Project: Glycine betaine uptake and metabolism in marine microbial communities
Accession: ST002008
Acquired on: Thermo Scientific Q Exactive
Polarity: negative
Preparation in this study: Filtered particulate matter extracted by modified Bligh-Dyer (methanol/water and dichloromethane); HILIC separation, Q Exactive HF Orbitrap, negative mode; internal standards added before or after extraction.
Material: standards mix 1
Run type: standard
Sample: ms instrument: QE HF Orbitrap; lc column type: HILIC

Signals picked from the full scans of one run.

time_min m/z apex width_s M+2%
19.79 81.045 5.7e5 11 -
19.79 159.067 5.3e5 16 -
19.79 93.008 5.1e5 7 -
19.79 65.997 5.1e5 14 -
19.79 123.055 5.1e5 13 -
19.79 149.046 4.9e5 8 -
19.79 97.040 4.8e5 7 -
19.79 111.055 4.3e5 4 -
19.79 125.035 4.1e5 8 -
19.79 76.987 4.0e5 6 -
19.79 137.035 3.7e5 9 -
19.79 111.019 3.7e5 9 -
19.79 152.046 3.6e5 8 -
19.79 162.067 3.5e5 17 -
19.79 138.066 3.4e5 10 -
19.79 96.008 3.4e5 5 -
19.79 166.061 3.2e5 8 -
19.79 202.073 3.2e5 16 -
19.79 147.067 3.1e5 18 -
19.79 76.003 2.8e5 9 -
19.79 189.078 2.7e5 21 -
19.79 116.024 2.5e5 8 -
19.79 67.029 2.4e5 14 -
19.79 139.050 2.3e5 5 -
19.79 173.083 2.3e5 15 -
19.79 146.035 2.2e5 18 -
19.79 84.019 2.2e5 9 -
19.79 104.024 2.0e5 12 -
19.79 140.046 1.9e5 8 -
19.79 108.056 1.9e5 12 -
19.79 123.019 1.8e5 10 -
19.79 205.073 1.8e5 9 -
19.79 134.071 1.7e5 15 -
19.79 188.057 1.5e5 14 -
19.79 138.030 1.4e5 9 -
19.79 127.050 1.4e5 15 -
19.79 191.057 1.3e5 9 -
19.79 98.035 1.3e5 10 -
19.79 174.067 1.2e5 9 -
19.79 176.057 1.2e5 9 -
19.79 110.024 1.1e5 9 -
19.79 128.034 8.0e4 10 -
19.81 60.870 7.2e5 13 -
19.81 105.045 6.1e5 18 -
19.81 75.993 3.0e5 124 -
19.81 160.051 2.1e5 14 -
19.81 191.093 1.6e5 9 -
19.81 210.078 1.4e5 21 -
19.81 193.073 1.3e5 9 -
19.82 190.974 1.6e5 90 -
19.82 101.023 1.5e5 60 -
19.82 280.906 1.2e5 23 -
19.85 115.014 1.5e5 8 -
19.85 138.019 1.4e5 21 -
19.85 100.003 1.3e5 15 -
19.85 265.910 1.0e5 24 -
19.85 165.019 1.0e5 9 -
19.87 114.935 1.4e5 43 -
19.87 206.952 1.2e5 27 -
19.87 123.901 1.1e5 15 -
19.88 272.925 1.2e5 31 -
19.92 96.056 1.6e5 18 -
19.92 60.974 1.3e5 8 -
19.92 162.959 1.2e5 9 -
19.93 213.073 1.7e5 14 -
19.93 105.935 9.9e4 24 -
19.96 134.981 1.6e5 34 -
19.98 227.856 2.1e5 43 -
20.00 157.012 1.0e5 20 -
20.01 61.027 2.4e5 15 -
20.03 61.002 7.3e5 7 -
20.03 130.040 7.0e5 5 -
20.03 198.078 2.1e5 38 -
20.03 133.984 1.3e5 27 -
20.03 205.159 1.1e5 8 -
20.03 140.046 9.8e4 7 -
20.04 256.911 1.3e5 22 -
20.06 339.904 1.3e5 40 -
20.07 61.043 1.4e5 8 -
20.07 222.915 9.9e4 8 -
20.09 61.027 2.9e5 16 -
20.09 165.019 1.5e5 19 -
20.11 88.003 1.6e5 52 -
20.11 129.091 1.2e5 49 -
20.15 148.961 2.7e5 103 -
20.17 173.104 1.3e5 20 -
20.18 152.046 1.3e5 13 -
20.20 76.969 1.1e5 25 -
20.20 129.055 9.1e4 8 -
20.20 135.944 8.3e4 5 -
20.22 131.035 5.6e5 4 -
20.22 121.051 5.3e5 8 -
20.22 118.040 5.1e5 4 -
20.22 159.067 3.9e5 16 -
20.22 190.073 1.9e5 7 -
20.22 96.056 1.5e5 12 -
20.22 117.018 1.2e5 23 -
20.22 183.067 1.1e5 8 -
20.23 205.159 1.0e5 6 -
20.25 339.904 1.2e5 33 -
20.26 61.004 2.8e5 40 -
20.26 61.999 1.9e5 11 -
20.26 248.922 1.4e5 13 -
20.30 112.998 1.6e5 50 -
20.30 114.935 1.2e5 28 -
20.31 171.138 1.3e5 52 -
20.31 72.992 1.0e5 9 -
20.31 101.034 1.0e5 10 -
20.33 60.982 8.1e5 5 -
20.33 60.979 2.5e5 44 -
20.33 146.035 1.5e5 18 -
20.33 191.093 8.4e4 10 -
20.36 304.921 1.4e5 52 -
20.36 127.050 1.3e5 12 -
20.37 66.009 3.6e5 6 -
20.37 188.954 1.3e5 15 -
20.39 61.027 2.9e5 28 -
20.39 280.906 1.7e5 26 -
20.39 101.023 1.1e5 13 -
20.39 157.011 1.1e5 12 -
20.41 133.984 1.4e5 23 -
20.42 90.009 2.8e5 9 -
20.42 93.008 2.3e5 16 -
20.42 172.062 2.0e5 7 -
20.42 161.046 1.7e5 11 -
20.42 164.046 1.5e5 27 -
20.42 173.082 1.3e5 9 -
20.42 140.046 1.3e5 7 -
20.44 113.034 1.5e5 15 -
20.44 146.071 1.2e5 12 -
20.44 88.003 1.1e5 10 -
20.44 61.037 1.1e5 11 -
20.44 257.921 1.1e5 16 -
20.44 198.078 7.4e4 5 -
20.47 256.911 1.7e5 40 -
20.47 108.039 1.4e5 25 -
20.47 135.944 1.1e5 11 -
20.47 129.029 9.4e4 9 -
20.49 105.935 2.6e5 6 -
20.50 61.000 7.9e5 8 -
20.50 61.003 2.0e5 4 -
20.50 222.914 8.7e4 7 -
20.52 248.922 9.6e4 13 -
20.53 227.857 1.8e5 17 -
20.55 166.053 7.5e4 7 -
20.56 60.979 2.1e5 30 -
20.56 60.974 1.2e5 32 -
20.60 249.970 1.6e5 7 -
20.61 61.003 2.2e5 5 -
20.61 272.924 1.2e5 19 -
20.63 265.910 1.3e5 32 -
20.63 198.955 8.3e4 11 -
20.64 206.952 1.6e5 20 -
20.64 257.921 1.3e5 14 -
20.64 72.992 1.0e5 14 -
20.66 100.003 9.1e4 6 -
20.68 214.080 1.8e5 20 -
20.68 134.071 1.0e5 8 -
20.68 89.023 8.0e4 10 -
20.69 256.947 1.3e5 43 -
20.71 94.029 9.2e4 4 -
20.74 96.056 9.1e4 11 -
20.75 60.957 2.7e5 54 -
20.75 134.981 1.7e5 27 -
20.77 60.968 4.2e5 9 -
20.77 101.023 1.1e5 15 -
20.80 122.035 8.8e5 4 -
20.80 107.024 5.1e5 7 -
20.80 152.046 2.8e5 8 -
20.80 202.073 2.3e5 20 -
20.80 150.030 2.2e5 10 -
20.80 172.062 2.2e5 9 -
20.80 146.035 2.1e5 8 -
20.80 140.046 1.9e5 11 -
20.80 96.008 1.6e5 15 -
20.80 94.029 1.5e5 13 -
20.80 138.030 1.5e5 11 -
20.80 108.056 1.4e5 7 -
20.82 110.043 9.2e4 5 -
20.83 144.056 1.6e5 7 -
20.83 133.040 1.6e5 17 -
20.83 123.019 1.4e5 28 -
20.83 127.050 1.3e5 23 -
20.83 201.078 1.2e5 10 -
20.85 122.035 8.6e5 3 -
20.85 82.029 8.4e5 6 -
20.85 66.009 7.1e5 9 -
20.85 134.035 7.0e5 7 -
20.85 108.019 4.4e5 10 -
20.85 149.046 3.5e5 7 -
20.85 80.011 1.4e5 10 -
20.85 89.013 1.1e5 10 -
20.88 61.004 2.3e5 33 -
20.90 117.019 1.2e5 10 -
20.90 129.091 1.1e5 8 -
20.91 60.870 5.5e5 31 -
20.91 133.984 1.3e5 23 -
20.94 148.051 8.8e5 7 -
20.94 163.062 6.7e5 6 -
20.94 125.035 4.0e5 7 -
